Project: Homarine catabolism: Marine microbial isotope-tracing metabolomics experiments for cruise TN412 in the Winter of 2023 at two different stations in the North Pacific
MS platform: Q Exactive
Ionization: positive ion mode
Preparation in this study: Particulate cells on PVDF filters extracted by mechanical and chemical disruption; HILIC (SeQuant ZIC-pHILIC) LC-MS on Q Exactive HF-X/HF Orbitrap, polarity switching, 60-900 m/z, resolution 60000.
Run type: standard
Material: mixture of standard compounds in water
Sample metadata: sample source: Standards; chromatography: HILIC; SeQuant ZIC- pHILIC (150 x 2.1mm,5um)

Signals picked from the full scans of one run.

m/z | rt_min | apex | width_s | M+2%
102.022 | 15.85 | 2.7e5 | 60 | -
110.072 | 15.88 | 6.8e4 | 137 | -
94.546 | 15.91 | 1.5e5 | 17 | -
113.110 | 15.91 | 6.2e4 | 7 | -
297.057 | 15.92 | 3.1e4 | 10 | -
83.038 | 15.96 | 6.2e4 | 11 | -
256.030 | 15.96 | 5.9e4 | 9 | -
279.046 | 15.96 | 4.0e4 | 13 | -
60.058 | 16.06 | 3.7e4 | 15 | -
104.071 | 16.08 | 3.5e5 | 6 | -
118.035 | 16.09 | 1.9e5 | 42 | -
226.180 | 16.13 | 3.2e4 | 39 | -
75.056 | 16.20 | 2.4e5 | 42 | -
95.050 | 16.23 | 1.6e5 | 15 | -
83.038 | 16.23 | 6.4e4 | 22 | -
83.536 | 16.25 | 8.4e4 | 178 | -
113.110 | 16.28 | 5.4e4 | 7 | -
498.951 | 16.28 | 3.9e4 | 136 | -
502.915 | 16.28 | 3.0e4 | 46 | -
140.004 | 16.30 | 3.4e5 | 29 | -
90.526 | 16.30 | 1.1e5 | 149 | -
647.884 | 16.30 | 3.7e4 | 53 | -
94.546 | 16.31 | 1.4e5 | 35 | -
101.026 | 16.33 | 1.8e5 | 3 | -
95.050 | 16.34 | 1.6e5 | 7 | -
77.039 | 16.36 | 6.1e4 | 36 | -
83.061 | 16.37 | 2.4e5 | 42 | -
92.037 | 16.42 | 3.3e5 | 127 | -
172.946 | 16.42 | 4.7e4 | 7 | -
101.028 | 16.42 | 3.9e4 | 15 | -
116.989 | 16.43 | 7.3e4 | 31 | -
62.061 | 16.45 | 3.0e5 | 46 | -
75.056 | 16.45 | 2.8e5 | 14 | -
95.050 | 16.45 | 1.9e5 | 6 | -
77.039 | 16.45 | 6.0e4 | 11 | -
113.110 | 16.50 | 6.3e4 | 10 | -
112.051 | 16.51 | 3.5e4 | 60 | -
234.186 | 16.54 | 3.2e4 | 6 | -
118.087 | 16.56 | 3.6e5 | 111 | -
133.097 | 16.57 | 2.1e5 | 6 | -
93.022 | 16.57 | 9.4e4 | 153 | -
83.038 | 16.59 | 7.9e4 | 28 | -
60.058 | 16.59 | 3.9e4 | 31 | -
77.039 | 16.60 | 5.7e4 | 8 | -
116.071 | 16.62 | 1.8e5 | 7 | -
83.018 | 16.62 | 6.2e4 | 32 | -
115.087 | 16.62 | 5.8e4 | 6 | -
91.042 | 16.68 | 3.7e4 | 32 | -
83.061 | 16.70 | 2.0e5 | 4 | -
113.110 | 16.70 | 5.9e4 | 14 | -
145.097 | 16.71 | 5.5e4 | 17 | -
207.098 | 16.73 | 4.0e4 | 25 | -
116.071 | 16.74 | 3.0e5 | 17 | -
115.087 | 16.74 | 9.5e4 | 7 | -
70.066 | 16.76 | 9.6e4 | 25 | -
196.093 | 16.76 | 5.0e4 | 15 | -
163.108 | 16.78 | 3.2e5 | 23 | -
226.104 | 16.78 | 6.2e4 | 21 | -
60.058 | 16.78 | 3.9e4 | 19 | -
95.050 | 16.79 | 1.8e5 | 19 | -
94.546 | 16.81 | 1.3e5 | 29 | -
128.071 | 16.81 | 7.7e4 | 25 | -
60.045 | 16.82 | 1.9e5 | 221 | -
77.039 | 16.82 | 6.0e4 | 13 | -
114.956 | 16.84 | 1.8e5 | 166 | -
502.915 | 16.84 | 3.1e4 | 84 | -
124.004 | 16.85 | 3.0e4 | 86 | -
101.028 | 16.87 | 4.2e4 | 32 | -
197.995 | 16.87 | 3.9e4 | 27 | -
98.072 | 16.88 | 1.8e5 | 94 | -
101.985 | 16.88 | 6.5e4 | 297 | -
101.026 | 16.90 | 2.5e5 | 52 | -
216.095 | 16.91 | 7.5e4 | 156 | -
95.050 | 16.93 | 2.0e5 | 18 | -
79.019 | 16.99 | 3.0e4 | 11 | -
83.038 | 17.01 | 6.7e4 | 14 | -
77.039 | 17.01 | 6.0e4 | 14 | -
135.085 | 17.07 | 9.0e4 | 13 | -
99.041 | 17.10 | 3.2e4 | 15 | -
269.163 | 17.12 | 6.5e4 | 19 | -
98.978 | 17.12 | 4.2e4 | 72 | -
95.050 | 17.18 | 2.1e5 | 6 | -
114.559 | 17.18 | 3.3e4 | 25 | -
101.026 | 17.19 | 2.1e5 | 5 | -
95.050 | 17.24 | 2.0e5 | 6 | -
71.030 | 17.24 | 3.5e4 | 61 | -
140.004 | 17.25 | 3.4e5 | 59 | -
77.039 | 17.27 | 7.1e4 | 27 | -
113.110 | 17.27 | 4.7e4 | 12 | -
501.914 | 17.30 | 5.1e4 | 29 | -
95.050 | 17.36 | 2.0e5 | 16 | -
83.039 | 17.38 | 4.7e4 | 13 | -
113.110 | 17.39 | 5.5e4 | 9 | -
89.060 | 17.39 | 3.1e4 | 93 | -
94.546 | 17.41 | 1.4e5 | 58 | -
497.919 | 17.41 | 3.4e4 | 14 | -
319.114 | 17.41 | 3.4e4 | 7 | -
112.051 | 17.46 | 3.1e4 | 30 | -
113.071 | 17.47 | 6.4e4 | 181 | -
113.110 | 17.56 | 5.6e4 | 11 | -
